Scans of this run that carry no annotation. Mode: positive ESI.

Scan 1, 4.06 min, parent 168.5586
strong (>30%): 105.032 151.069 167.041 84.961 139.050 124.991 124.039 166.054 108.938 125.991 136.073 147.026 133.066 128.019 164.046 133.013 139.984 162.008 109.100 126.950 138.050 133.132

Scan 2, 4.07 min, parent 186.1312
strong (>30%): 163.116 186.130 145.105 181.124
medium (5-30%): 127.095 144.001 144.999 164.117 184.081 162.010 182.128 165.051 176.054 99.060 101.061 128.097 84.962 144.018 170.054 90.042 123.080 164.013

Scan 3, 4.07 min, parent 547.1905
strong (>30%): 337.103
medium (5-30%): 338.111 336.993 131.003 365.135 431.320 451.089 249.034 297.959 487.990 397.416 339.114 396.074 517.669 528.446 445.096 403.048 199.054 414.444 330.944 331.208 334.323

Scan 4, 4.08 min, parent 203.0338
strong (>30%): 101.063 113.147 162.009 166.134 123.045 135.055 191.090 105.037 198.132 157.009 84.956 143.999 151.074 159.091 160.989 163.002 180.054 199.048
medium (5-30%): 174.055 185.113 179.018 179.790

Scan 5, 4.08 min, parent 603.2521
strong (>30%): 365.136
medium (5-30%): 390.958 504.147 366.137 198.118 552.713 177.015 150.062 151.072 382.719 428.068 249.039 524.604 322.153 543.293 261.110 310.933 295.189 376.008 444.102 264.975 163.065

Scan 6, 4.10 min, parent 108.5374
strong (>30%): 97.027 97.993 97.952 91.055 82.014 81.067

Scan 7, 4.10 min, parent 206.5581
strong (>30%): 105.033 195.049 204.058 186.043 147.074 146.087 150.064 171.997 109.104 194.020 84.958 185.016 189.116 179.000 197.013 149.097 123.973 132.970 160.991 165.998 125.987
medium (5-30%): 182.034

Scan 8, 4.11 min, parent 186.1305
strong (>30%): 163.114 186.129 162.004 145.103 143.999 161.098
medium (5-30%): 127.095 159.066 164.115 105.033 97.989 176.104 97.058 167.109 158.057 161.199 165.018 147.066 181.978 99.061 153.058 170.056

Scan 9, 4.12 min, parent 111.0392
strong (>30%): 88.022 79.018 97.030 100.027 88.959 99.011 87.003 106.032 81.927 108.017 97.989 97.058 96.988
medium (5-30%): 97.086

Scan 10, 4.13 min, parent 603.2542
strong (>30%): 365.137 261.108
medium (5-30%): 107.050 337.103 366.139 157.094 595.897 465.526 366.200 151.079 560.702 259.966 361.018 367.156 559.808 173.010 559.117 274.938 562.233 356.998 431.180 554.528

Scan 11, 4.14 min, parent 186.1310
strong (>30%): 163.116 145.103 181.123
medium (5-30%): 144.001 163.139 186.134 147.902 95.020 172.101 79.024 91.043 164.060 174.118 146.102 127.093 97.989 140.985 181.153 85.064 166.986 127.110 175.090

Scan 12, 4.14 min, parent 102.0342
strong (>30%): 79.018 88.023 97.028
medium (5-30%): 84.960 96.978 82.023 100.030 91.000 100.104 91.028 88.083 87.989 90.899

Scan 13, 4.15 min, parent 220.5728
strong (>30%): 160.991 178.928 197.012 105.034 196.058 198.959 209.053 136.933 147.079 164.980 205.977 210.049 202.103 101.948 190.138 117.059 138.991 178.996 95.084 162.933 170.034 171.028

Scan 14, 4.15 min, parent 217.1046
strong (>30%): 217.104 105.032
medium (5-30%): 194.087 204.058 155.092 195.045 160.989 145.085 212.166 183.009 175.090 106.091 169.987 172.091 202.070 215.066 180.952 144.097 194.977 200.197 192.972 213.977

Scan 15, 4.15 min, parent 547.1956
strong (>30%): 337.104 233.085
medium (5-30%): 371.669 503.907 212.088 318.045 338.111 498.202 331.010 526.511 302.995 398.448 431.895 445.101 430.941 261.112 195.085 411.499 247.143 355.126 412.964 325.097

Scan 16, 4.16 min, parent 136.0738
strong (>30%): 136.074
medium (5-30%): 125.004 94.063 126.979 97.989 104.027
weak (<5%): 82.100

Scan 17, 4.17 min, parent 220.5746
strong (>30%): 105.031 210.083 125.058 179.988 183.147 211.059 109.989 195.043 197.012 198.012 201.082 160.988 218.080 101.967 179.001 135.960 105.070 142.982 163.002 204.036 97.993 147.091

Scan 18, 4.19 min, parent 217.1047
strong (>30%): 217.104 195.048 160.989 197.012 132.000
medium (5-30%): 186.042 199.040 105.033 179.005 133.921 151.978 146.997 200.113 113.963 158.115 193.990 180.001 176.963 174.987 199.163 173.081 182.198

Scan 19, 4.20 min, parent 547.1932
strong (>30%): 337.103
medium (5-30%): 338.106 233.073 453.961 187.145 510.049 521.781 502.475 485.437 194.084 233.095 262.115 339.110 253.035 368.086 428.946 329.193 406.096 261.108 299.062 464.283 487.222

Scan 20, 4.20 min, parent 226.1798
strong (>30%): 209.150 211.093 143.994 213.085 110.977 216.070 133.101 127.109 166.057 198.012 105.030 177.111 181.951 180.172 226.177 165.021 185.046 167.140 187.020 99.043 179.000 198.093

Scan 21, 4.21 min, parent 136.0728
strong (>30%): 136.072
medium (5-30%): 97.997 122.032 115.044 95.914 116.986 98.991 117.958 94.067 107.085 117.932
weak (<5%): 100.965

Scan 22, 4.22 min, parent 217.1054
strong (>30%): 217.105
medium (5-30%): 195.050 105.032 155.015 186.045 183.095 101.075 197.011 199.149 215.060 191.007 105.123 160.991 195.794 200.065
weak (<5%): 206.768 194.949 136.083

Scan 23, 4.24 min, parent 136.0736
strong (>30%): 136.074
medium (5-30%): 133.048 134.043 132.036 106.016 115.048

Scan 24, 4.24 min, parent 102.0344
strong (>30%): 79.018 88.024 97.031
medium (5-30%): 87.925 100.036 84.958 86.065 100.118 91.026 100.013 92.086
weak (<5%): 98.036 87.090

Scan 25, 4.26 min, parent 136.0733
strong (>30%): 136.075 116.003
medium (5-30%): 115.041 109.098 117.958

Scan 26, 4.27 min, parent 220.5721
strong (>30%): 105.035 209.093 194.988 215.025 209.061 180.953 197.051 160.988 101.949 136.074 163.014 134.960 131.003 196.945 217.188 191.016 107.033
medium (5-30%): 161.063 197.014 170.896 94.060 123.045

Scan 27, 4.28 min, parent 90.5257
strong (>30%): 88.024 79.018
medium (5-30%): 89.021 79.139 79.709 81.157 90.522

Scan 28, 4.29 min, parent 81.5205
strong (>30%): 79.018 79.518

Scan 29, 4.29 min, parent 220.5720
strong (>30%): 105.034 197.012 178.899 218.074 209.062 200.155 180.108 181.011 200.133 106.040 180.020 170.966 173.075 204.095 163.073 160.983 162.011 180.947
medium (5-30%): 201.000 179.000 114.101 196.939

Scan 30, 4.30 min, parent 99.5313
strong (>30%): 79.019 88.024 87.001

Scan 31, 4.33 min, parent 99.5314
strong (>30%): 97.029 88.025 87.005

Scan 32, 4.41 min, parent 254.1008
strong (>30%): 172.096 233.080 152.083 173.106 217.162 209.058
medium (5-30%): 149.060 216.971 157.024 167.111 190.113 115.071 195.099 213.010 214.126 94.061 105.035 132.029 197.056 97.991 206.928 121.094

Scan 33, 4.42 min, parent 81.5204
strong (>30%): 79.018

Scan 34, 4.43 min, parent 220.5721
strong (>30%): 160.995 206.037 105.030 83.060 177.977 148.057 204.135 161.988 180.004 179.002 202.044 203.034 209.065 176.004 162.097
medium (5-30%): 198.950 111.111
weak (<5%): 175.153

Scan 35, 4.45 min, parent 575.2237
strong (>30%): 337.105 261.110 365.134 338.105
medium (5-30%): 233.074 366.144 573.295 261.141 456.260 337.180 295.050 546.013 492.291 397.738 441.083 273.032 336.180 360.844 304.773 414.930 501.059 277.085

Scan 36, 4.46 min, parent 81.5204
strong (>30%): 79.016

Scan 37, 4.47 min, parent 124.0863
strong (>30%): 124.085
medium (5-30%): 91.022 97.031 120.001 107.048 101.119 112.029

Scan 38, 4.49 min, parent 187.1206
strong (>30%): 114.090 171.106 163.112 89.040 168.113 177.082 145.018 163.960 183.963
medium (5-30%): 176.025

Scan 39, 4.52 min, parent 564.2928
strong (>30%): 337.104 250.176
medium (5-30%): 338.115 327.910 205.131 331.100 331.039 179.008 337.195 441.150 160.985 498.166 337.228 397.029 405.011 519.368 273.105 401.064 509.609 251.179 435.074 291.149

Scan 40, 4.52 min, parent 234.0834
strong (>30%): 105.033 133.052 175.951 115.093 192.945 215.096 194.134 234.082 198.911 207.054 160.990 86.095 215.023 142.014 193.008 182.051 130.090 161.993 182.999 164.978 188.033 212.059

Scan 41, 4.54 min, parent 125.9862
strong (>30%): 84.958 112.027 97.031 124.004 108.990 102.969 116.971 113.035
medium (5-30%): 115.086

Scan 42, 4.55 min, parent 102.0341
strong (>30%): 88.022 79.018
medium (5-30%): 97.031 80.040 100.035 84.955

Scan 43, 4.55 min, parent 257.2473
strong (>30%): 257.248 216.052 239.150 198.043 214.085 114.088 217.051 173.096 89.060 163.075 100.078 163.114 188.778 235.076 241.153 234.092 234.065 226.091 201.079 215.023 217.071
medium (5-30%): 249.047

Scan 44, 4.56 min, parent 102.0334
strong (>30%): 88.023 79.018 97.029
medium (5-30%): 100.035 91.024 84.959 102.031 80.020 90.933 79.040 79.921
weak (<5%): 97.098

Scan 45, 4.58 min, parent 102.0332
strong (>30%): 88.023 79.017
medium (5-30%): 97.030 80.025 84.960 92.025 100.031 92.063
weak (<5%): 88.076 92.130 90.092 79.917 83.012

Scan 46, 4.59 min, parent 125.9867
strong (>30%): 84.960 115.048 78.048 102.995 90.016 102.029 103.028 125.989
medium (5-30%): 116.954 104.860

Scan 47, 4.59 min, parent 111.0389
strong (>30%): 79.017 107.033 78.004 87.003 88.021 83.012 100.011 106.030 97.027 99.021 100.033 96.902
medium (5-30%): 97.113 108.973

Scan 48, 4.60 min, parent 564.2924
strong (>30%): 337.103 365.141
medium (5-30%): 339.103 422.824 338.110 489.176 334.298 389.953 355.025 355.081 408.142 179.002 433.499 469.657 549.581 501.210 519.005 124.893 519.123 251.178 531.504 163.070

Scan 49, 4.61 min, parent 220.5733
strong (>30%): 179.002 105.032 209.058 105.054 209.065 203.029 167.945 136.077 198.023 177.974 201.866 123.045 160.995
medium (5-30%): 197.017 162.979 123.113 204.033 196.978 132.995 187.044 205.105

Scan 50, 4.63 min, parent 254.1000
strong (>30%): 163.073 87.041 172.100 151.077 195.141 172.072 214.018 239.969 164.003 195.093 157.029 209.062 167.140 234.990 242.117 233.065 199.941 236.975 173.002 195.032 193.099
medium (5-30%): 165.924

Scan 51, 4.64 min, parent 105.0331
strong (>30%): 105.034
medium (5-30%): 105.066

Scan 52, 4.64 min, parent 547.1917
strong (>30%): 337.103
medium (5-30%): 338.108 439.043 239.960 233.079 248.999 337.194 382.688 158.981 208.011 456.935 317.152 294.954 510.314 317.187 416.328 526.984 491.030 393.021 264.888 309.081 343.264

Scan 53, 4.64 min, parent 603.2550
strong (>30%): 365.136 366.131
medium (5-30%): 500.036 360.263 261.119 309.011 506.123 234.883 353.098 560.119 264.131 367.150 547.346 193.077 486.686 530.684 324.305 332.085 592.969 289.130 475.570 565.032

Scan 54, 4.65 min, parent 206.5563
strong (>30%): 105.032 164.090 107.042 195.074 132.089 132.926 98.974 178.998 160.985 174.018 197.012
medium (5-30%): 151.026 84.958 123.051 159.970 181.027 107.087 147.055 191.074 143.032 141.054 190.124

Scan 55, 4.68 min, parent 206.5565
strong (>30%): 105.036 173.083 147.067 183.009 177.055 146.075 175.124 189.043 137.084 143.990 125.985 106.034 160.987 191.052 97.101 165.067 197.021 204.050 166.047 148.086
medium (5-30%): 155.106 164.970

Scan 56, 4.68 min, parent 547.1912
strong (>30%): 337.105 233.080
medium (5-30%): 338.108 361.037 294.043 110.070 354.160 526.982 488.201 324.939 478.132 285.054 367.171 398.122 409.315 234.086 357.055 386.975 505.354 89.060 223.977 261.109

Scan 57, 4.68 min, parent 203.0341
strong (>30%): 143.996 84.958 150.062 156.086 180.013 144.028 130.056 123.038 134.940 180.081 108.141 110.942 85.966 162.009 101.059 130.106 105.038 178.981 187.085 166.942 182.061 179.000

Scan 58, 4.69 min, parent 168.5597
strong (>30%): 125.029 110.007 166.055 97.995 141.058 146.032 144.064 157.046 165.039 158.057 110.981 91.053 124.024 147.028 105.029 141.134
medium (5-30%): 97.058 167.037

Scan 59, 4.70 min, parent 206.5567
strong (>30%): 105.032 125.978 77.037 191.035 124.090 158.072 179.004 166.095 112.046 111.120 195.057 143.999 160.996 123.082 87.042 162.003
medium (5-30%): 147.060 187.096 106.040 200.986 149.094 197.011

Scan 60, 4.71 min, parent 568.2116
strong (>30%): 337.099 338.108 254.099
medium (5-30%): 565.103 474.478 173.101 255.088 195.118 206.974 537.654 146.090 365.136 525.229 293.055 356.180 482.218 398.749 449.836 518.933 184.076 381.130 158.084

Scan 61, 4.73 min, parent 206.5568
strong (>30%): 125.987 160.991 182.975 195.054 166.103 197.010 203.118 105.034 205.022 204.055 143.020 142.128 189.073 131.096 144.993 186.037
medium (5-30%): 114.975 180.009 179.003 183.009

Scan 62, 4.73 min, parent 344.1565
strong (>30%): 163.075 240.231 105.033
medium (5-30%): 164.081 258.986 240.289 295.928 327.233
weak (<5%): 241.237 155.920 304.991 128.041 304.037 179.000 309.203 323.010 106.038 281.100 195.043 292.001 160.990 233.071

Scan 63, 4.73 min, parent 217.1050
strong (>30%): 217.104 105.033 179.001 195.051
medium (5-30%): 204.059 194.992 194.109 160.991 113.054 148.084 97.993 124.017 183.023 162.013 201.124 111.080 197.011 200.082 161.088 109.102 139.054 158.047

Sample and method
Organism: Homo sapiens
Mass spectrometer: maXis (Bruker Daltonics maXis series)
Study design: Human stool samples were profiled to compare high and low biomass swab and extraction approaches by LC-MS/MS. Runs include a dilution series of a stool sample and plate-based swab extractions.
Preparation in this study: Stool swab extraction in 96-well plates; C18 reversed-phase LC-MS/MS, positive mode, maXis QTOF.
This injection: material: human stool
Data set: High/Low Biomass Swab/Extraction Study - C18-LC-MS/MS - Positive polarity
